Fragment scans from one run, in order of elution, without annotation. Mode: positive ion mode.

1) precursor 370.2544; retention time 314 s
DOMINANT (>50%): [370.257]
MAJOR (15-50%): [162.947]
MINOR (4-15%): [222.018	262.254	294.220	353.345	361.250]
TRACE (<4%): [69.069	71.077	88.116	95.089	118.921	184.064	184.077	331.719	335.340	353.229	361.749]

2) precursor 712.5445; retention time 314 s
DOMINANT (>50%): [701.558]
MAJOR (15-50%): [184.074	540.475	664.469	712.541]
MINOR (4-15%): [665.469	702.561]

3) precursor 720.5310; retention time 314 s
DOMINANT (>50%): [720.533]
MINOR (4-15%): [184.074	500.482	518.494	690.993]
TRACE (<4%): [100.116	185.078	280.265	313.140	461.788	462.281	501.480	519.495	650.425	654.389	680.434	691.504	718.240]

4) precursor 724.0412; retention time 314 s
DOMINANT (>50%): [541.479	665.471]
MAJOR (15-50%): [540.475	664.468]
MINOR (4-15%): [724.041]

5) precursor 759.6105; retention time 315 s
DOMINANT (>50%): [701.558]
MAJOR (15-50%): [184.073	759.602]

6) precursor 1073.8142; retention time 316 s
DOMINANT (>50%): [723.543	1073.811]
MINOR (4-15%): [540.474	664.468	724.550]

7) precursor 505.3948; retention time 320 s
DOMINANT (>50%): [59.063]
MAJOR (15-50%): [115.085	149.021	404.219	445.185	487.446]
MINOR (4-15%): [88.110	101.116	115.101	150.035	280.969	321.206]

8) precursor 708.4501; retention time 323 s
DOMINANT (>50%): [88.113]
MAJOR (15-50%): [621.349]
MINOR (4-15%): [184.076	280.262	488.477	506.495	593.514	621.305	621.375	649.492	678.991	691.491]

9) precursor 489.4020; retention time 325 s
DOMINANT (>50%): [489.400]
MINOR (4-15%): [59.063	99.093	317.102	359.195	360.218	431.341	472.326]
TRACE (<4%): [88.110	160.993	204.983	278.219	305.172	406.221	431.367	472.346]

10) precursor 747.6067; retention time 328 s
DOMINANT (>50%): [747.598]
MAJOR (15-50%): [184.073	689.558]
MINOR (4-15%): [743.566]
TRACE (<4%): [729.568	729.599	741.576	742.550]

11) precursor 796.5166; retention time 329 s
DOMINANT (>50%): [711.540	737.471]
MAJOR (15-50%): [613.478	652.458]
MINOR (4-15%): [184.070	413.256	528.472	528.504	591.497	736.523	736.562	737.407	752.518	753.524	754.527	778.561]

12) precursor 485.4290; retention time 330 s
DOMINANT (>50%): [485.432]
MAJOR (15-50%): [59.063]
TRACE (<4%): [88.113]

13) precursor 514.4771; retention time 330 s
DOMINANT (>50%): [88.114	514.485]
MINOR (4-15%): [413.261]
TRACE (<4%): [473.340]

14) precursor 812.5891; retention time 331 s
DOMINANT (>50%): [754.531	812.597]
MAJOR (15-50%): [752.521]
MINOR (4-15%): [184.073	569.447	626.515	627.526	693.445	695.439	703.505	794.594]

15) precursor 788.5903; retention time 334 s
DOMINANT (>50%): [730.535]
MAJOR (15-50%): [184.074	599.507]
MINOR (4-15%): [397.295	398.297	647.525]

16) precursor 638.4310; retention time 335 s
DOMINANT (>50%): [638.431]
MAJOR (15-50%): [88.114	621.308]
MINOR (4-15%): [509.185	565.245]
TRACE (<4%): [335.177	453.123]

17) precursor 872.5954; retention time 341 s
DOMINANT (>50%): [88.113]
MINOR (4-15%): [88.080	89.118	184.076	219.171	575.505	778.529	802.539	806.486	814.494	814.518	814.551]

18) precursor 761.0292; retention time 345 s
DOMINANT (>50%): [703.573	761.035]
MAJOR (15-50%): [184.072]
MINOR (4-15%): [524.314]

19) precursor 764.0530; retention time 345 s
DOMINANT (>50%): [725.556	764.044]
MAJOR (15-50%): [184.072	619.477	666.480	703.572	704.568	705.576	726.553	734.036	743.448]
MINOR (4-15%): [542.496	667.480	704.531	704.591	705.614	706.563	733.534]

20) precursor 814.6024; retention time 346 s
DOMINANT (>50%): [756.551]
MAJOR (15-50%): [814.605]
MINOR (4-15%): [184.074]

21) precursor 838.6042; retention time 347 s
DOMINANT (>50%): [780.552]
MAJOR (15-50%): [838.604]
MINOR (4-15%): [184.073]

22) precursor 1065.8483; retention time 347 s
DOMINANT (>50%): [703.572	725.554]
MAJOR (15-50%): [1065.841]
MINOR (4-15%): [184.073	666.483	704.569	726.559]

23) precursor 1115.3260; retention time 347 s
DOMINANT (>50%): [725.552	1115.325]
MAJOR (15-50%): [726.554]
MINOR (4-15%): [666.474	1085.306]
TRACE (<4%): [703.560	802.509]

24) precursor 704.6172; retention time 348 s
DOMINANT (>50%): [184.073	185.076]
MAJOR (15-50%): [686.567]
MINOR (4-15%): [125.001	702.332]

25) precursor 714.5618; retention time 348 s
DOMINANT (>50%): [703.572]
MAJOR (15-50%): [184.073	542.491	573.486	666.482	704.577]
MINOR (4-15%): [667.484]

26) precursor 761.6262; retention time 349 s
DOMINANT (>50%): [703.573]
MAJOR (15-50%): [184.074	761.624]

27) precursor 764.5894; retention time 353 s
DOMINANT (>50%): [706.539]
MAJOR (15-50%): [184.073]
MINOR (4-15%): [623.504	751.566]

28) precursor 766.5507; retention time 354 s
DOMINANT (>50%): [583.466	707.457]
MINOR (4-15%): [146.982	184.073	561.489	708.548	728.518	764.085]

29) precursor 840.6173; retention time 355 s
DOMINANT (>50%): [782.569]
MINOR (4-15%): [184.072]

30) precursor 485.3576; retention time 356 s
DOMINANT (>50%): [485.360]
MAJOR (15-50%): [467.344]
MINOR (4-15%): [59.063]
TRACE (<4%): [219.062	373.964	410.763	425.249	425.270	425.337	433.260	441.355	441.371	441.380	455.251]

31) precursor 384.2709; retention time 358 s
DOMINANT (>50%): [384.272]
MAJOR (15-50%): [162.947	375.268]
MINOR (4-15%): [222.018	262.255]
TRACE (<4%): [81.070	86.099	87.054	88.114	118.923	136.931	184.074	193.080	227.134	264.267	266.165	288.942	367.341]

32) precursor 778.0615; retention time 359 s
DOMINANT (>50%): [727.571	751.570]
MAJOR (15-50%): [184.072	595.465	668.505	719.461	732.557	745.476	752.557]
MINOR (4-15%): [544.502	568.495	621.489	692.517	726.546	728.563	733.547	754.529	769.454]

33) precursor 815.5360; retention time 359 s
DOMINANT (>50%): [732.555]
MAJOR (15-50%): [184.073	757.561	806.567	807.569]
MINOR (4-15%): [626.511	674.521	755.540	802.538]

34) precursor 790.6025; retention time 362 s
DOMINANT (>50%): [732.554]
MAJOR (15-50%): [184.074	369.352]
MINOR (4-15%): [404.390	649.520]

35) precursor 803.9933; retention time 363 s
DOMINANT (>50%): [184.073	782.563	783.573]
MAJOR (15-50%): [413.264	621.486	745.473	784.573]
MINOR (4-15%): [185.076	414.268	599.507	745.559	778.601	779.535	780.551]

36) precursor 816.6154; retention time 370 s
DOMINANT (>50%): [758.566]
MAJOR (15-50%): [816.614]
MINOR (4-15%): [184.073]

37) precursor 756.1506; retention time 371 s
DOMINANT (>50%): [184.073]
MINOR (4-15%): [185.076]

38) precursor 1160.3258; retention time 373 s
DOMINANT (>50%): [780.545	781.549	1160.332]
MAJOR (15-50%): [758.565	782.562	804.552]
MINOR (4-15%): [184.072	721.478	722.486	759.567]

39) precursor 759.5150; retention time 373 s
DOMINANT (>50%): [184.073]
MAJOR (15-50%): [185.076]
MINOR (4-15%): [125.000	757.147]

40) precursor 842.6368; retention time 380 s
DOMINANT (>50%): [784.583]
MAJOR (15-50%): [842.633]
MINOR (4-15%): [184.073]

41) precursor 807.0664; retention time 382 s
DOMINANT (>50%): [623.500	624.504	747.492	748.496]
MAJOR (15-50%): [184.073	784.587	807.069]
MINOR (4-15%): [146.982	601.521	602.522	785.589	786.589]

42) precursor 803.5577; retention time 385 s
DOMINANT (>50%): [803.554]
MAJOR (15-50%): [413.264]
MINOR (4-15%): [184.073	478.335	745.591]
TRACE (<4%): [185.078	219.177	528.337	675.435	767.552	788.561	796.576]

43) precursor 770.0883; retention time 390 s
DOMINANT (>50%): [184.073]
MAJOR (15-50%): [185.076]
MINOR (4-15%): [186.077	580.537	581.541]

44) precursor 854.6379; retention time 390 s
DOMINANT (>50%): [796.579	854.633]
MAJOR (15-50%): [767.569]
MINOR (4-15%): [184.072	810.588]

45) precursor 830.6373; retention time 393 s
DOMINANT (>50%): [772.586]
MAJOR (15-50%): [184.073	771.485]
MINOR (4-15%): [647.455	647.498	743.573]

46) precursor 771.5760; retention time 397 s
DOMINANT (>50%): [184.073	760.584]
MINOR (4-15%): [185.076	599.501	723.491	761.586]

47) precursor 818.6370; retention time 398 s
DOMINANT (>50%): [760.583]
MAJOR (15-50%): [184.074]

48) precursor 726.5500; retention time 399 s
DOMINANT (>50%): [361.273	362.277	363.281	365.265	585.517]
MAJOR (15-50%): [364.262	366.266]
MINOR (4-15%): [203.181	267.287	279.269	485.285	486.293	583.506	584.512	708.520]

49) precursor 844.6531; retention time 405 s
DOMINANT (>50%): [786.600]
MAJOR (15-50%): [844.649]
MINOR (4-15%): [184.073]

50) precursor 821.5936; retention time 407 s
DOMINANT (>50%): [184.074	810.599]
MAJOR (15-50%): [786.605	787.601	788.604]
MINOR (4-15%): [185.078	649.514	773.506	789.604	808.558	811.600]

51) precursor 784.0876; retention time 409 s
DOMINANT (>50%): [184.073]
MINOR (4-15%): [185.076	760.583]

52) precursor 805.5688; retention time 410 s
DOMINANT (>50%): [805.573]
MINOR (4-15%): [184.073	502.328	506.359	718.570	746.520]
TRACE (<4%): [185.077	414.266	603.534	622.540	663.439	663.941	664.262	665.454	786.588	786.618	787.595	787.653]

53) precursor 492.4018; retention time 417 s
DOMINANT (>50%): [102.129	492.403]
MAJOR (15-50%): [363.170	475.301]
MINOR (4-15%): [307.105	391.276	411.095	419.231	419.249]

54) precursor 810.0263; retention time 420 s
DOMINANT (>50%): [184.073]
MAJOR (15-50%): [784.580	785.589]
MINOR (4-15%): [626.523	651.521	750.520	783.586]

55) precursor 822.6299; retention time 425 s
DOMINANT (>50%): [822.628]
MINOR (4-15%): [184.073	764.606]
TRACE (<4%): [185.076	617.551	639.533	763.526	763.605]

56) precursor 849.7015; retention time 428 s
DOMINANT (>50%): [762.596	791.621]
MAJOR (15-50%): [184.073	790.614]
MINOR (4-15%): [185.076	838.627]

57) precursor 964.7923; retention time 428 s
DOMINANT (>50%): [574.516	964.791]
MAJOR (15-50%): [413.266]

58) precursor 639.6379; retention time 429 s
DOMINANT (>50%): [639.642]
MAJOR (15-50%): [88.114	534.520]
MINOR (4-15%): [552.521	622.318]
TRACE (<4%): [264.272	552.539]

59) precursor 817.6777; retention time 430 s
DOMINANT (>50%): [817.671]
MINOR (4-15%): [184.073	759.628]
TRACE (<4%): [185.079	465.351	602.587	624.571	628.604	634.595	758.596	759.560	759.598	788.611	789.613	790.643	807.632	811.588	811.626]

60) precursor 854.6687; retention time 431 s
DOMINANT (>50%): [796.620]
MAJOR (15-50%): [854.669]
MINOR (4-15%): [184.073	753.565	794.618]

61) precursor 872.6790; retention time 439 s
DOMINANT (>50%): [814.628]
MAJOR (15-50%): [184.072]
MINOR (4-15%): [785.652]

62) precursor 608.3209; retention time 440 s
DOMINANT (>50%): [608.321]
MAJOR (15-50%): [573.487]
MINOR (4-15%): [280.120	313.273	336.178	337.274	339.291	591.497]
TRACE (<4%): [225.059	261.223	271.205	272.214	279.115	281.121	285.241	311.261	337.182	338.188]

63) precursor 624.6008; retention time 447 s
DOMINANT (>50%): [624.599]
MINOR (4-15%): [59.063	589.508]
TRACE (<4%): [88.113	234.119	326.274	327.249	338.273	339.283	413.267	463.377	525.541	547.477	548.528	548.546	606.586	607.513	607.532]

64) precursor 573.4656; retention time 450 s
DOMINANT (>50%): [573.464]
MAJOR (15-50%): [59.063	538.496]
MINOR (4-15%): [300.261	314.275]
TRACE (<4%): [286.244	299.264	313.274	413.262	556.499]

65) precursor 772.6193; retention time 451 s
DOMINANT (>50%): [772.614]
MAJOR (15-50%): [631.562]
MINOR (4-15%): [184.073]
TRACE (<4%): [504.352	721.465]

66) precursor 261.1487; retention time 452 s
DOMINANT (>50%): [98.974	141.006]
MAJOR (15-50%): [99.979	158.993	159.034	160.039	201.028	201.061]
MINOR (4-15%): [69.071	102.094	139.996	140.004	141.038	141.056	159.997	220.098]

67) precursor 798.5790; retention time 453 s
DOMINANT (>50%): [391.283	739.577]
MAJOR (15-50%): [184.071	615.587	798.578]
MINOR (4-15%): [149.022	167.034	279.158	593.584	657.591	738.577	787.660]

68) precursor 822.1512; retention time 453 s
DOMINANT (>50%): [763.574]
MAJOR (15-50%): [184.072	638.580	639.584	762.571	809.643	822.140]
MINOR (4-15%): [750.567	776.587]

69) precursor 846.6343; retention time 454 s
DOMINANT (>50%): [788.668	846.628]
MINOR (4-15%): [184.072	787.556	787.667]

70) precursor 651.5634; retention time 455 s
DOMINANT (>50%): [651.564]
MAJOR (15-50%): [59.062]
TRACE (<4%): [60.073]

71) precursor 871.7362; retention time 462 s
DOMINANT (>50%): [813.679]
MAJOR (15-50%): [871.731]
MINOR (4-15%): [184.072	811.657]

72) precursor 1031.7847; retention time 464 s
DOMINANT (>50%): [641.510]
MAJOR (15-50%): [413.266	1031.787]

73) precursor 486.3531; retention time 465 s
DOMINANT (>50%): [426.320	486.348]
MAJOR (15-50%): [88.114	262.252	426.813]
MINOR (4-15%): [417.313]
TRACE (<4%): [59.061]

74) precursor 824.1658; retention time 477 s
DOMINANT (>50%): [764.591	765.593]
MAJOR (15-50%): [640.597	641.601	824.164]
MINOR (4-15%): [683.599]

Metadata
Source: Homo sapiens
Clinical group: healthy control
Material: plasma
Treatment: rest
Method: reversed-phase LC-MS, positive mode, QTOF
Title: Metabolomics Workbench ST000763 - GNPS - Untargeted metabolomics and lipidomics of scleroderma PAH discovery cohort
